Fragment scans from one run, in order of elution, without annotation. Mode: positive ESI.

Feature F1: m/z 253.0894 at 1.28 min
Peak m/z	59.0638	88.9383	114.9515	116.9684	134.9794	152.9902	195.0365	253.0897
rel. int.	45.7	2.6	5.1	79.7	6.9	5.0	100.0	7.8

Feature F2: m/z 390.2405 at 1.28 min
Peak m/z	57.0729	114.9574	116.9687	117.9722	134.9789	135.9846	152.9921	160.0303	195.0357	196.0400	306.1773	330.0075	372.0570	390.2395
rel. int.	3.0	2.2	54.5	19.9	6.5	2.2	2.4	2.6	100.0	97.6	10.7	4.9	42.1	47.4

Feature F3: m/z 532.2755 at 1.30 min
Peak m/z	104.1125	473.2150	532.2761
rel. int.	1.9	20.1	100.0

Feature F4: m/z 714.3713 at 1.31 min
Peak m/z	184.0735	502.3263	520.3403	714.3640
rel. int.	19.5	4.4	100.0	17.1

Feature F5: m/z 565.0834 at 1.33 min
Peak m/z	116.9676	195.0348	268.9533	294.9965	310.9906	310.9984	329.0067	371.0529	565.0849
rel. int.	4.6	33.5	5.0	4.5	3.8	4.8	15.4	100.0	8.5

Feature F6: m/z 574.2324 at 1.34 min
Peak m/z	83.0501	117.0125	135.0190	147.0174	176.0108	184.0784	204.0434	211.0498	228.0452	304.0908	322.1032	353.1861	368.0696	574.2333
rel. int.	1.9	1.3	2.7	1.5	17.7	2.5	8.0	1.6	2.7	4.5	2.4	8.9	19.6	100.0

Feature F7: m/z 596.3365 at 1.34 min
Peak m/z	86.0991	125.0020	165.0304	184.0732	212.0045	244.0342	286.1061	544.7261	550.1714	558.2896	596.3336
rel. int.	2.9	2.0	1.1	51.6	1.2	3.8	1.4	1.3	4.8	1.9	100.0

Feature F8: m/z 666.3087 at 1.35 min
Peak m/z	104.1084	162.9442	184.0834	367.1888	547.2096	550.2628	606.2698	606.2916	666.3043
rel. int.	11.6	1.5	4.9	16.1	2.8	14.1	4.4	27.6	100.0

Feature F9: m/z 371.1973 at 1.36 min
Peak m/z	83.0523	116.9677	134.9747	159.0206	184.8563	195.0353	215.0824	267.0016	268.9485	310.9967	329.0062	353.0472	355.0647	371.1985
rel. int.	2.5	17.1	2.0	27.6	2.4	26.5	10.0	2.9	4.8	4.8	14.9	4.0	2.2	100.0

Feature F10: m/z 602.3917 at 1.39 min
Peak m/z	104.1087	184.0730	526.3272	542.3130	542.6212	544.3403	602.3859
rel. int.	4.7	14.2	7.7	2.4	2.9	100.0	6.7

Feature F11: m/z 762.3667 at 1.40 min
Peak m/z	104.1127	184.0743	550.3254	568.3396	762.3728
rel. int.	3.4	12.1	4.4	100.0	14.1

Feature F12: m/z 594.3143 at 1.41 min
Peak m/z	86.0995	104.1099	125.0022	146.9799	166.0630	184.0748	195.0371	319.2012	411.2439	411.2572	455.1844	499.2127	535.2384	594.3168
rel. int.	5.2	7.3	14.2	7.6	7.2	57.5	4.5	4.3	19.2	4.9	6.9	7.2	43.8	100.0

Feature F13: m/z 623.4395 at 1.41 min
Peak m/z	104.1087	530.7366	548.2665	562.1855	621.4930	623.4410
rel. int.	16.5	0.7	1.1	3.0	0.8	100.0

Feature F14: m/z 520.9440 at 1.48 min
Peak m/z	86.0984	104.1082	124.9999	184.0735	185.0765	258.1110	337.2722	502.3291	503.3333	518.7018
rel. int.	5.4	22.1	9.7	100.0	3.4	3.5	4.3	43.9	6.5	5.7

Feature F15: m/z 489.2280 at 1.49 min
Peak m/z	59.0660	59.0782	146.8757	195.0357	294.9999	406.1592	429.0085	429.1283	429.1371	466.0270	489.2268
rel. int.	83.3	10.9	4.1	13.5	23.0	13.5	3.5	10.4	17.3	3.6	100.0

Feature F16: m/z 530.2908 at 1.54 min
Peak m/z	91.0616	103.0385	157.0485	157.0688	269.2292	341.1347	389.2664	389.3158	471.2425	471.2745	530.2830
rel. int.	4.0	7.4	10.5	2.6	10.3	7.7	100.0	12.4	13.6	9.1	91.3

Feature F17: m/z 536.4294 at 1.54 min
Peak m/z	164.9522	197.1348	267.1622	267.1750	281.0751	339.2679	340.2542	476.1576	477.2340	478.2068	495.3774	495.3964	501.3844	519.3966
rel. int.	55.3	17.9	28.3	23.5	16.0	47.0	28.6	20.9	34.9	62.8	31.9	63.9	100.0	47.2

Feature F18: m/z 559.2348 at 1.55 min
Peak m/z	215.1447	223.0519	271.2066	279.1151	297.1261	335.1785	353.1892	430.0826	440.1037	486.1438	542.2067	559.2343
rel. int.	2.6	6.8	3.2	5.3	4.6	3.2	4.1	7.6	3.2	20.3	100.0	12.1

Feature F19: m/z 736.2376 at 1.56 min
Peak m/z	116.9683	134.9806	152.9880	195.0354	568.3320	736.2287
rel. int.	12.6	3.6	4.9	100.0	4.2	56.4

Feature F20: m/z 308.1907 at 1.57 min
Peak m/z	116.9666	152.0945	195.0347	267.1633	267.1821	308.1866
rel. int.	6.0	3.0	2.6	100.0	18.8	6.5

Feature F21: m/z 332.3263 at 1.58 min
Peak m/z	58.0700	91.0562	100.0405	139.1114	142.0886	223.0626	240.2721	315.2325
rel. int.	11.3	24.4	2.5	2.9	3.0	11.1	100.0	52.8

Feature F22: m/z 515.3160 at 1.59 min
Peak m/z	104.1084	162.9537	181.0229	195.0341	240.0986	290.9287	295.1956	313.2699	431.1788	478.2687	478.2909	478.3371	485.7812	515.3146
rel. int.	9.3	3.5	2.6	2.9	2.3	2.0	2.5	3.5	3.7	9.4	2.1	11.9	6.1	100.0

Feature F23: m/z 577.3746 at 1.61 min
Peak m/z	59.0668	431.3110	460.2445	517.2101	517.2692	517.3536	519.3212	519.3397	541.3382	559.1694	559.3479	559.3745	560.3041	577.3810
rel. int.	3.9	3.4	6.5	6.9	12.4	5.5	10.2	9.7	5.7	2.9	7.2	21.1	2.9	100.0

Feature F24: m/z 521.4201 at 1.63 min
Peak m/z	104.1098	184.0722	185.0777	263.2441	345.2851	391.3592	460.2474	461.1937	461.2531	462.2528	485.3737	503.3388	503.4154	521.4188
rel. int.	11.1	36.8	11.5	8.1	6.7	10.7	8.6	6.4	21.0	45.5	6.6	21.0	34.7	100.0

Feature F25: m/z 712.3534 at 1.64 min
Peak m/z	104.1095	146.9822	459.2465	518.3245	589.1780	652.2518	712.3506
rel. int.	2.7	2.2	23.4	100.0	2.4	2.2	18.5

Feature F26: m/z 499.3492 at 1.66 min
Peak m/z	86.0998	104.1083	105.1113	124.9989	184.0727	185.0764	186.0773	187.0802	314.2777	316.2795	457.1515	481.3367	496.3282	499.3477
rel. int.	1.0	4.6	1.4	1.6	14.5	6.4	8.6	3.3	0.9	1.0	1.7	10.2	0.9	100.0

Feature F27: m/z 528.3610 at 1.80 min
Peak m/z	104.1080	161.0183	339.2874	345.3015	387.2901	425.2628	457.2038	469.2903	478.3307	487.2030	498.7907	504.3442	510.2980	528.3647
rel. int.	13.1	2.8	3.5	3.2	4.4	7.3	2.8	43.2	5.9	9.0	4.1	4.8	4.7	100.0

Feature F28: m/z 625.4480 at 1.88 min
Peak m/z	104.1070	184.0710	195.0333	237.0855	565.2211	565.2496	583.2083
rel. int.	100.0	70.2	30.4	92.3	51.8	12.9	39.5

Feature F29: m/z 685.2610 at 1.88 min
Peak m/z	116.9688	152.9942	195.0357	430.0987	435.1701	685.2609
rel. int.	11.6	3.5	100.0	3.7	7.6	47.2

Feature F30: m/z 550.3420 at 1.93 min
Peak m/z	59.0634	60.0659	165.0316	183.0408	184.0724	229.0040	379.1034	435.1706	436.1732	491.2342	491.2752	492.2355	494.2239	533.1796
rel. int.	100.0	13.6	5.8	6.0	51.3	21.4	7.7	62.8	8.4	17.9	8.7	8.5	9.8	5.5

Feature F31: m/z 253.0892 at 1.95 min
Peak m/z	59.0639	88.9375	114.9532	116.9680	134.9783	152.9884	195.0356	253.0892
rel. int.	38.8	2.4	3.8	78.7	5.9	2.9	100.0	5.9

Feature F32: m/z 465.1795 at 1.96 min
Peak m/z	112.9993	117.0064	165.0345	175.0125	179.0477	195.0406	213.0510	229.0040	259.0121	331.1265	387.1889	409.1107	433.1490	465.1801
rel. int.	2.1	2.2	10.4	2.7	2.7	8.5	20.8	1.5	27.8	8.3	4.0	19.4	8.4	100.0

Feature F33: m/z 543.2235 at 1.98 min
Peak m/z	280.9974	487.1631	543.2166
rel. int.	10.3	100.0	39.6

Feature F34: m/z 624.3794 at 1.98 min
Peak m/z	184.0735	344.1982	430.2217	465.2242	564.2802	607.3165	622.3671	622.4075	624.3865
rel. int.	37.5	2.0	3.3	1.2	10.2	5.3	2.7	4.0	100.0

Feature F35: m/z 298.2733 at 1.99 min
Peak m/z	59.0661	98.9815	193.1663	238.0358	245.2288	256.9640	263.2373	281.2081	298.2773
rel. int.	2.3	11.7	8.2	13.6	18.4	56.5	9.5	14.8	100.0

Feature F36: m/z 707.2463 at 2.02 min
Peak m/z	217.0188	324.9108	427.0111	455.7096	457.1520	513.2151	707.2490
rel. int.	7.5	4.3	35.1	2.2	100.0	39.7	73.9

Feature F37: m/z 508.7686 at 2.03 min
Peak m/z	125.0020	184.0759
rel. int.	27.5	100.0

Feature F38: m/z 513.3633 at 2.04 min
Peak m/z	104.1073	148.8885	184.0742	185.0764	186.0773	232.9827	319.1946	393.1825	457.1513	495.3569	513.3644
rel. int.	3.4	3.3	3.5	3.5	4.4	12.0	5.8	3.9	100.0	3.3	73.2

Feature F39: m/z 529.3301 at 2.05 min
Peak m/z	86.0988	104.1078	136.9360	162.9455	309.2140	316.9536	327.2928	433.2118	445.2006	473.1317	492.2791	492.3484	499.7959	529.3293
rel. int.	5.0	13.5	3.2	4.1	5.7	4.8	10.5	6.0	4.6	13.1	7.2	23.6	14.2	100.0

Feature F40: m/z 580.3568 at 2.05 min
Peak m/z	59.0638	59.0737	60.0862	86.0986	104.1056	184.0724	259.0064	337.1981	461.2300	465.1855	522.3559	522.3813	578.5275	580.3599
rel. int.	1.8	1.7	1.4	1.3	1.8	32.5	1.4	1.2	0.9	3.8	6.9	1.5	1.0	100.0

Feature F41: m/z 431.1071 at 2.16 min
Peak m/z	116.9689	134.9801	152.9894	177.0280	195.0342	237.0838	431.1082
rel. int.	24.2	7.4	7.7	2.4	63.7	100.0	19.6

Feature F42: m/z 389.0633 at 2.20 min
Peak m/z	116.9687	134.9792	152.9901	195.0362	371.0544	389.0625
rel. int.	36.9	4.7	3.1	100.0	16.4	4.8

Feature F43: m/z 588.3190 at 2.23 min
Peak m/z	100.1144	195.0354	196.0393	394.0446	433.1548	442.1013	472.0968	489.2308	528.1910	531.1196	532.1311	532.1605	570.1762	588.3167
rel. int.	13.5	15.1	5.4	4.4	22.1	7.7	6.0	3.6	6.7	8.4	14.8	3.8	3.9	100.0

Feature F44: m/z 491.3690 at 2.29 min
Peak m/z	116.9689	195.0351	211.1298	232.9824	233.9827	235.0762	239.1613	371.1448	379.0991	431.1245	431.1831	433.2659	473.2404	491.3730
rel. int.	10.1	60.6	30.6	26.6	8.2	48.7	12.4	7.7	10.4	36.0	8.3	45.8	11.6	100.0

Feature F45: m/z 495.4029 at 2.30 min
Peak m/z	59.0652	195.0350	217.0191	238.9995	296.1999	301.0732	301.2104	435.1685	441.3763	453.1757	454.1863	472.2136	477.3961	495.3994
rel. int.	4.1	5.0	27.2	100.0	4.9	5.6	3.7	5.9	12.0	5.8	21.6	6.2	21.6	22.2

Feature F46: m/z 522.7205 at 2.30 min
Peak m/z	104.1100	124.9971	184.0701	184.0924	205.1598	241.1864	295.2005	406.3748	486.4131	504.3458	504.3954	504.4164	505.4250
rel. int.	6.2	2.3	22.0	9.6	8.7	3.1	7.0	24.5	17.9	18.2	9.1	100.0	4.5

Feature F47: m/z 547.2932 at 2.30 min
Peak m/z	146.9812	232.9805	250.9966	324.9085	342.3094	427.0107	427.0469	487.0310	487.0522	487.1985	487.2751	488.2807	489.2229	511.2030
rel. int.	31.0	24.7	8.2	11.2	36.3	75.5	6.4	35.8	7.6	11.7	31.2	100.0	46.1	11.7

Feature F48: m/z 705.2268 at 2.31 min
Peak m/z	448.9953	653.4307	664.4088	705.2353
rel. int.	100.0	3.0	13.6	44.1

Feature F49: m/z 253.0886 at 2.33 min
Peak m/z	59.0639	88.9387	114.9544	116.9686	134.9780	152.9898	195.0361	253.0880
rel. int.	42.5	2.6	3.0	83.3	5.7	3.8	100.0	11.3

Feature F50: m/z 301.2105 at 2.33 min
Peak m/z	59.0611	177.0780	200.0871	255.1132	301.2094
rel. int.	5.2	2.3	4.8	16.3	100.0

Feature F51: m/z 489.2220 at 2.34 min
Peak m/z	146.8714	148.8933	217.0170	232.9830	294.9988	377.0921	489.2224
rel. int.	4.4	8.6	5.3	84.4	49.4	7.0	100.0

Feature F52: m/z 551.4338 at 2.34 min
Peak m/z	184.0724	184.0812	232.9837	233.9856	295.1943	313.2080	439.1488	487.4497	491.2304	491.3105	510.2012	533.4504	551.4264
rel. int.	15.9	6.8	21.3	4.6	100.0	12.3	6.3	4.4	28.8	6.6	9.0	6.9	67.4

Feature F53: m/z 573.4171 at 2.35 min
Peak m/z	116.9678	195.0363	316.9879	401.1991	453.1809	513.3125	514.2989	546.3609	555.3329	571.5991	573.4166
rel. int.	2.0	18.0	0.8	0.9	30.2	4.1	1.0	1.1	1.1	1.1	100.0

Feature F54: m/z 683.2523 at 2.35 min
Peak m/z	146.8737	232.9861	324.9105	427.0131	445.0198	487.0625	554.8346	623.0400	683.2540
rel. int.	3.4	6.2	14.4	100.0	8.4	2.0	2.9	2.0	73.3

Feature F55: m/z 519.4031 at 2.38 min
Peak m/z	195.0371	239.1589	281.6920	359.2865	387.2848	415.0164	459.2011	459.2363	460.2632	501.4171	502.3723	519.4017
rel. int.	5.5	3.1	3.3	1.9	1.9	2.0	5.6	8.5	2.1	6.6	6.6	100.0

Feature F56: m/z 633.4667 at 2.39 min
Peak m/z	195.0352	299.1418	429.1803	439.2771	506.3719	536.3651	548.3506	551.4335	573.4218	603.3223	615.2543	615.4138	615.4471	616.1804
rel. int.	10.6	18.4	15.7	26.5	13.7	14.1	10.7	10.7	100.0	18.6	26.4	26.4	15.1	11.3

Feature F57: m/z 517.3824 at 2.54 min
Peak m/z	116.9697	177.0262	195.0346	195.0561	232.9807	235.0808	237.1460	239.1618	301.2116	303.2335	321.2463	323.2156	459.2844	517.3885
rel. int.	2.0	3.3	21.8	2.8	3.2	23.1	9.9	7.8	2.7	3.6	8.8	4.7	13.3	100.0

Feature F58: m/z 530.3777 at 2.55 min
Peak m/z	104.1091	161.0193	321.2131	334.1764	339.2237	341.3096	347.3149	427.2803	471.3045	471.3434	489.1896	489.2473	489.3246	530.3815
rel. int.	8.3	8.2	5.9	5.0	2.0	4.0	2.0	3.9	53.3	3.6	25.2	3.6	12.1	100.0

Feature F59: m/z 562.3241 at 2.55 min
Peak m/z	59.0643	104.1082	503.2539	562.3314
rel. int.	6.0	1.6	49.0	100.0

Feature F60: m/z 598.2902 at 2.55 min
Peak m/z	203.1447	219.1736	402.2031	486.1415	538.1889	538.2160	538.2374	598.2927
rel. int.	6.4	100.0	3.0	9.9	10.5	14.0	15.7	77.5

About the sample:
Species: Homo sapiens
Study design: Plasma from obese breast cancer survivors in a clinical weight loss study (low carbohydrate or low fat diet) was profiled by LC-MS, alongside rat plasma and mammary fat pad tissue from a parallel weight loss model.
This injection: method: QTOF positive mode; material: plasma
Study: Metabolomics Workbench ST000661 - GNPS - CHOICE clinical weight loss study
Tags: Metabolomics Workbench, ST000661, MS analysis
